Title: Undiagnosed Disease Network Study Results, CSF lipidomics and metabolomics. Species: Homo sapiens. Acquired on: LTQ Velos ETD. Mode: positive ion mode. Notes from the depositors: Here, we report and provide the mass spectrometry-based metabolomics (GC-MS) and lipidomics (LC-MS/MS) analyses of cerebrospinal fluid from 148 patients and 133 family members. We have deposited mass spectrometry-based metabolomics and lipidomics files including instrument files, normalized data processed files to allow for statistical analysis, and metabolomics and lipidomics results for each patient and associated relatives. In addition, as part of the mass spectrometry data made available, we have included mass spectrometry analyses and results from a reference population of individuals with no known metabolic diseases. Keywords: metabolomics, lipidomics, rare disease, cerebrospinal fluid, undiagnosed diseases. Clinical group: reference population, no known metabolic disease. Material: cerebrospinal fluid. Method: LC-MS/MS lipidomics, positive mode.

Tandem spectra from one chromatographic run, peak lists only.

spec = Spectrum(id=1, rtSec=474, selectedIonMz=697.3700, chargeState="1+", MZ=[637.302,638.391,659.311,660.382,688.249,688.851], I=[999,81,401,130,98,67])

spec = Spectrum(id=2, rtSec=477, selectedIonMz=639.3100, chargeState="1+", MZ=[393.088,394.091,395.092,526.184,527.187,582.248,583.250,639.314], I=[49,77,73,141,301,222,999,146])

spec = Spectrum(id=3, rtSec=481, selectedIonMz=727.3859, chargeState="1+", MZ=[313.121,369.183,370.187,557.207,558.210,613.270,614.275,669.333,670.337,671.341,727.385], I=[71,415,78,241,62,831,252,999,351,60,53])

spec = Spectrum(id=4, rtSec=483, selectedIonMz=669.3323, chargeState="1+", MZ=[181.027,245.095,283.110,313.121,369.184,557.208,613.271,669.334], I=[164,73,114,285,999,547,967,457])

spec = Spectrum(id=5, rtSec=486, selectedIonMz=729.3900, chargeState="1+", MZ=[144.023,163.880,275.055,313.122,369.184,370.187,371.190,557.208,558.215,558.565,613.267,614.275,615.279,640.935,669.336,670.337,671.339,717.208], I=[40,42,50,73,239,257,51,76,111,46,246,692,313,41,191,999,539,50])

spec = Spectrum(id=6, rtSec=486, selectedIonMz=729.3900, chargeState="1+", MZ=[669.399,670.387,671.352], I=[153,999,186])

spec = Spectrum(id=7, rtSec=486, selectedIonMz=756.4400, MZ=[133.086,369.184,557.202,613.271,669.333,756.441], I=[85,156,81,511,999,143])

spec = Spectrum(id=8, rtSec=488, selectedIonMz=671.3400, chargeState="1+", MZ=[181.026,182.030,189.031,245.094,246.097,283.110,284.113,313.121,314.124,315.126,369.184,370.187,371.189,502.148,557.208,558.211,559.214,613.269,614.274,615.276,671.339], I=[260,59,49,96,50,118,102,276,247,74,684,998,396,45,138,554,385,114,999,850,448])

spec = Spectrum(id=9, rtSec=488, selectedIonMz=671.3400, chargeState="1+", MZ=[369.242,370.218,558.277,613.673,614.439,615.278], I=[43,53,52,205,999,471])

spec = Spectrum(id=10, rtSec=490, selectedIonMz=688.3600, MZ=[471.124,670.263,671.403], I=[46,46,999])

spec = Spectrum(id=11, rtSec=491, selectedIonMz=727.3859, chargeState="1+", MZ=[161.079,162.000,168.148,313.121,369.182,389.690,395.211,441.131,548.459,557.213,613.269,669.333,692.425,717.130,727.380], I=[52,51,42,54,301,51,47,48,53,167,902,999,56,48,51])

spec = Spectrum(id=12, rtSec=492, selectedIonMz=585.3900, MZ=[133.086,219.175,220.178,221.181], I=[85,882,999,403])

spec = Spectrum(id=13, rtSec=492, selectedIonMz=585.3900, MZ=[219.134,220.116,221.109,371.186,567.454,568.343], I=[870,999,357,53,81,78])

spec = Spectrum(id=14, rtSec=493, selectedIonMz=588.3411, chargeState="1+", MZ=[151.940,241.113,370.133,371.134,588.337], I=[59,52,617,75,999])

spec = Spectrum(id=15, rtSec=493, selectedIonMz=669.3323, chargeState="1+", MZ=[181.027,245.095,283.110,313.121,369.184,501.145,557.208,613.271,669.334], I=[170,70,114,286,999,41,536,952,442])

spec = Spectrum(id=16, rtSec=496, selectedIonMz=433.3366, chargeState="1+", MZ=[162.111,163.117,164.101,191.112,192.096,204.100,205.106,206.112,223.139,372.310,373.316], I=[198,654,46,85,44,57,999,974,624,60,234])

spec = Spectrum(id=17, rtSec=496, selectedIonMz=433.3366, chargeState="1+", MZ=[205.148,206.141,223.169,372.343,373.355,400.370,401.336,414.357,415.359], I=[138,119,999,51,153,206,590,98,145])

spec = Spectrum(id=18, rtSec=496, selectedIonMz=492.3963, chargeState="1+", MZ=[194.973,200.903,219.107,289.229,376.734,433.272,469.713], I=[252,229,310,257,285,999,266])

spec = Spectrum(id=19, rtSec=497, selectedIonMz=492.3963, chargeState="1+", MZ=[157.156,320.336,363.311,385.972,392.321,405.362,407.112,411.111,432.309,433.420,434.401,435.283,445.959,447.392,448.275,455.667,456.510,457.270,473.495,474.333,475.367,483.498], I=[192,127,168,97,243,130,128,171,387,666,907,150,145,788,187,143,178,322,999,680,858,309])

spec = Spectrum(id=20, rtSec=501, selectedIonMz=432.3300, MZ=[120.069,166.109,204.120,205.107,222.129,372.338,386.446,399.375,400.337,413.381,414.373,415.230], I=[66,321,87,177,999,161,52,111,663,60,286,100])

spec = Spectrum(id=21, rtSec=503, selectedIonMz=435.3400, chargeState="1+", MZ=[205.087,206.105,207.073,223.110,224.094,225.108,257.109,301.162,315.253,322.923,373.325,374.361,375.267,379.143,390.350,399.344,401.328,402.366,403.312,416.386,417.301,418.224], I=[103,189,208,410,943,717,56,63,60,68,70,116,333,811,80,56,63,460,999,353,559,66])

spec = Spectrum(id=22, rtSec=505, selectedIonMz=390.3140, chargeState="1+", MZ=[336.301,354.331,372.256], I=[999,470,358])

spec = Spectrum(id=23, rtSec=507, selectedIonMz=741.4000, MZ=[369.183,627.286,683.349], I=[95,291,999])

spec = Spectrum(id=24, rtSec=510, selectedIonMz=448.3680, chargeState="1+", MZ=[115.097,123.129,141.095,142.158,149.021,169.162,289.108,290.143,307.260,308.115,361.099,371.343,384.783,388.216,389.310,390.281,397.255,412.345,413.267,430.312,431.231,439.847], I=[91,59,830,387,96,72,849,999,204,301,58,71,90,66,109,80,63,95,168,606,475,63])

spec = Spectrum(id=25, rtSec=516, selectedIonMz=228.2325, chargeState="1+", MZ=[151.090,169.167,170.062,175.153,193.225,210.153,211.193], I=[41,81,56,371,954,213,999])

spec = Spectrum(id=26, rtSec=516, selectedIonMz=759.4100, MZ=[241.063,245.094,283.264,284.268,371.201,401.210,701.360,759.399], I=[47,124,296,99,49,999,395,40])

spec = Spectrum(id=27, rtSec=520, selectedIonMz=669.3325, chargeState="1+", MZ=[181.027,245.095,283.110,313.121,369.184,501.146,557.208,613.271,669.334], I=[194,79,129,329,999,45,574,936,417])

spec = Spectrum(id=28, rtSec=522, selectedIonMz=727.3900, MZ=[427.185,597.303,615.341,641.684,642.514,667.383,669.273,670.424,671.287,683.373,691.327,708.771,709.538,710.320,727.390], I=[160,83,66,86,52,127,999,62,395,61,70,51,158,49,538])

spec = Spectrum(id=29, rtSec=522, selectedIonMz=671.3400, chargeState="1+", MZ=[181.027,182.030,197.058,245.095,283.110,284.114,313.121,314.124,315.126,363.173,369.184,370.187,371.190,419.236,557.208,558.212,559.214,575.351,613.270,614.274,615.277,671.340], I=[248,50,93,79,107,87,251,240,73,164,655,915,326,85,148,576,352,79,121,999,759,419])

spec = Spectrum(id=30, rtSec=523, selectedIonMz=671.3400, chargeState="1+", MZ=[370.269,558.309,614.273,615.170], I=[46,43,999,276])

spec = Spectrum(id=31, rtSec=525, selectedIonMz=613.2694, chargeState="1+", MZ=[181.027,189.032,227.047,245.094,283.110,313.121,369.184,501.146,557.207,613.271], I=[69,50,54,84,129,999,273,88,817,362])

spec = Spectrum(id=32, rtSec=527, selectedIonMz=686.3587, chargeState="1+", MZ=[386.819,431.228,459.394,496.366,571.343,589.919,602.211,612.381,625.632,626.420,627.456,628.448,629.361,640.394,641.323,651.395,656.647,659.892,667.642,668.407,669.528], I=[107,79,57,71,54,50,49,51,63,119,66,63,42,54,326,44,57,54,69,153,999])

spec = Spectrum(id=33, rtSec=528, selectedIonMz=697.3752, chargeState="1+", MZ=[398.250,441.156,507.471,567.302,569.138,615.496,621.575,623.559,634.230,637.549,638.504,639.335,640.255,641.434,653.073,655.337,665.457,678.550,679.496,680.487,689.301], I=[200,50,43,67,111,43,55,41,45,571,109,999,42,120,55,734,83,76,260,134,40])

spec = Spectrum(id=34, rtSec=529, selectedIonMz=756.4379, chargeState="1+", MZ=[538.363,613.200,668.367,669.342,670.195,671.257,692.627,693.445,696.367,697.417,698.285,707.174,712.346,713.462,721.397,737.456,738.543,739.569,747.777], I=[66,199,45,999,51,128,66,58,77,48,53,65,52,203,69,61,162,61,57])

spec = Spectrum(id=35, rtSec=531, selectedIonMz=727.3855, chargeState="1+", MZ=[155.160,363.449,479.060,482.438,501.321,567.442,573.414,615.395,620.255,669.508,688.735,698.618,709.549,710.811], I=[79,47,136,82,86,54,76,64,69,999,82,80,83,95])

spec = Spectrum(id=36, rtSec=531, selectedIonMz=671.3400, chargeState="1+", MZ=[181.026,182.029,245.094,246.098,283.110,284.113,313.121,314.124,315.126,363.173,369.183,370.187,371.189,557.208,558.211,559.214,613.268,614.274,615.276,671.339], I=[260,59,90,51,104,84,250,237,100,55,620,905,451,115,494,450,93,790,999,547])

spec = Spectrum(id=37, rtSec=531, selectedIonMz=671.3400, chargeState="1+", MZ=[369.204,370.209,558.197,559.213,575.339,593.351,613.359,614.333,615.250,621.319,639.335], I=[41,62,51,44,91,174,121,999,853,47,91])

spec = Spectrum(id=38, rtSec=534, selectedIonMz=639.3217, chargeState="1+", MZ=[165.031,301.212,307.110,363.173,419.236,471.134,527.197,583.256,639.322], I=[92,106,158,595,101,135,999,571,124])

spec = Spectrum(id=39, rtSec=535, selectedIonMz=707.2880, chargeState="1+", MZ=[184.074,185.077,649.404,707.286], I=[999,64,741,924])

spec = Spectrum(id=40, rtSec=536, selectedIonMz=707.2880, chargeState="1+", MZ=[184.078,325.213,386.990,451.112,501.393,517.487,519.403,561.327,575.325,577.434,579.505,619.406,622.105,633.478,639.383,647.337,649.415,662.968,664.333,672.398,689.309,690.434], I=[316,70,83,113,78,76,82,72,111,136,78,91,146,169,70,346,999,92,86,72,767,231])

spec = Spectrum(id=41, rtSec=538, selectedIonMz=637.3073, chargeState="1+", MZ=[337.025,353.188,393.087,469.118,525.180,581.242], I=[69,80,160,47,382,999])

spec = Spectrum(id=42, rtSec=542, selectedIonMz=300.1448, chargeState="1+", MZ=[218.112,240.130,282.186,283.226], I=[49,40,222,999])

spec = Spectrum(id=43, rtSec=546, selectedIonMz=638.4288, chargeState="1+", MZ=[165.032,241.063,297.126,298.130,353.189,354.192,393.088,525.225,526.164,526.231,581.289,582.213,582.292], I=[157,63,75,60,575,699,43,71,87,201,133,184,999])

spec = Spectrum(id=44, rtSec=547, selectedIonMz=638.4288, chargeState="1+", MZ=[354.205,581.319,582.289], I=[53,140,999])

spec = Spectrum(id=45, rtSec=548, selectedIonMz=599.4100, MZ=[133.086,219.175,220.178,221.181,543.188], I=[87,822,999,343,66])

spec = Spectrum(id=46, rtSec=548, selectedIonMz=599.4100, MZ=[219.146,220.144,221.137,525.185,526.227,580.789,581.528,582.328], I=[931,999,331,43,87,74,253,388])

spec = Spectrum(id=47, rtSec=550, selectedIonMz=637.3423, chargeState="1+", MZ=[165.031,241.063,297.126,353.188,525.159,525.223,581.284,637.344], I=[143,78,121,994,42,241,965,999])

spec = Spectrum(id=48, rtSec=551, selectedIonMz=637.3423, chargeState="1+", MZ=[353.191,525.203,581.268], I=[100,45,999])

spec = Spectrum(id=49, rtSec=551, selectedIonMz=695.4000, MZ=[353.187,581.280,637.343,695.395], I=[57,205,999,445])

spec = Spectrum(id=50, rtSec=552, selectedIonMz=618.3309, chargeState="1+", MZ=[400.262,468.966,490.423,506.227,530.353,533.074,544.584,555.346,558.358,560.261,562.338,563.161,574.372,575.250,576.376,582.492,583.195,586.457,590.317,600.473,601.331,609.759], I=[115,55,52,145,91,292,93,85,197,304,999,52,114,60,56,90,88,59,84,312,253,70])

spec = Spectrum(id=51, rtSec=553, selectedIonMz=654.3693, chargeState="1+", MZ=[569.070,594.180,596.247,598.307,637.211], I=[62,57,67,58,999])

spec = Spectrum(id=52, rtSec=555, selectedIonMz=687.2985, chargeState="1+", MZ=[198.993,331.087,387.150,519.112,575.175,631.237,687.300], I=[216,278,704,164,849,999,222])

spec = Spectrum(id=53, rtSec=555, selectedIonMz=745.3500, MZ=[405.466,418.941,443.273,518.760,541.389,545.302,571.272,659.479,660.224,671.269,685.354,687.467,689.276,700.855,701.533,702.533,706.147,709.210,713.507,717.925,727.595,728.590], I=[92,90,78,77,132,81,102,104,122,133,566,151,119,168,412,999,131,121,97,112,891,651])

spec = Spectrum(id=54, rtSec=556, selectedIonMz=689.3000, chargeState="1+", MZ=[198.993,200.990,239.048,331.087,332.090,333.084,387.150,388.154,389.147,520.115,521.109,575.175,576.178,577.172,632.241,633.235,689.299], I=[95,230,42,66,64,291,131,167,715,45,184,62,223,920,235,999,196])

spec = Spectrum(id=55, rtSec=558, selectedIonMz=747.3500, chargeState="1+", MZ=[239.094,265.312,422.082,439.398,503.217,532.189,547.341,575.187,612.913,617.860,631.247,649.040,659.581,687.400,688.477,689.415,695.371,703.628,709.656,729.635,730.518,739.156], I=[61,75,71,78,110,72,63,105,65,100,77,83,104,659,344,156,68,151,93,860,999,208])

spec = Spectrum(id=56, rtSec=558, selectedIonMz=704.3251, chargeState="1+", MZ=[545.186,687.253], I=[72,999])

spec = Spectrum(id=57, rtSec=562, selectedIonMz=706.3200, MZ=[376.152,386.091,576.384,577.323,586.524,621.262,631.434,632.307,633.286,646.349,647.701,648.624,649.486,663.493,670.218,687.719,688.628,689.299], I=[41,41,160,398,42,117,54,83,66,168,82,49,51,65,54,49,249,999])

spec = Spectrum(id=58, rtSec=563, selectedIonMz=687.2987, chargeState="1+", MZ=[198.993,331.087,387.150,519.111,575.174,631.237,687.299], I=[214,260,691,159,796,999,220])

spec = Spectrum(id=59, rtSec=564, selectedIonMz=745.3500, MZ=[379.208,477.315,485.250,503.305,575.034,595.532,615.395,655.414,685.168,685.949,686.642,687.383,700.873,709.519,727.485,728.567,745.339], I=[52,44,51,68,47,53,80,55,162,59,61,92,69,48,999,398,559])

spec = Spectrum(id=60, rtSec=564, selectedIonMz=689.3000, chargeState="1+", MZ=[198.992,200.989,331.086,332.091,333.084,387.150,388.153,389.147,521.109,576.177,577.172,632.240,633.235,689.298], I=[89,244,62,66,314,91,142,713,202,178,953,169,999,215])

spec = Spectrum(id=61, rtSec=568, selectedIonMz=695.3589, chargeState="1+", MZ=[184.074,309.280,457.193,581.245,637.306], I=[282,47,101,49,999])

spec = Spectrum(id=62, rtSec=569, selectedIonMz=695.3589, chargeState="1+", MZ=[184.015,377.298,457.154,477.268,545.164,565.326,605.570,607.353,610.215,621.152,632.279,633.471,635.170,635.998,637.308,639.412,651.218,659.402,663.349,677.348,678.374,695.362], I=[171,24,34,21,29,26,30,31,33,64,23,20,135,29,153,72,28,22,30,112,45,999])

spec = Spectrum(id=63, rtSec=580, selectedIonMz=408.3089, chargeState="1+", MZ=[94.026,150.090,164.105,178.121,206.150,221.176,248.163,249.166,250.179,266.173,267.177,268.179,390.298], I=[42,42,44,56,51,78,419,478,554,832,999,164,112])
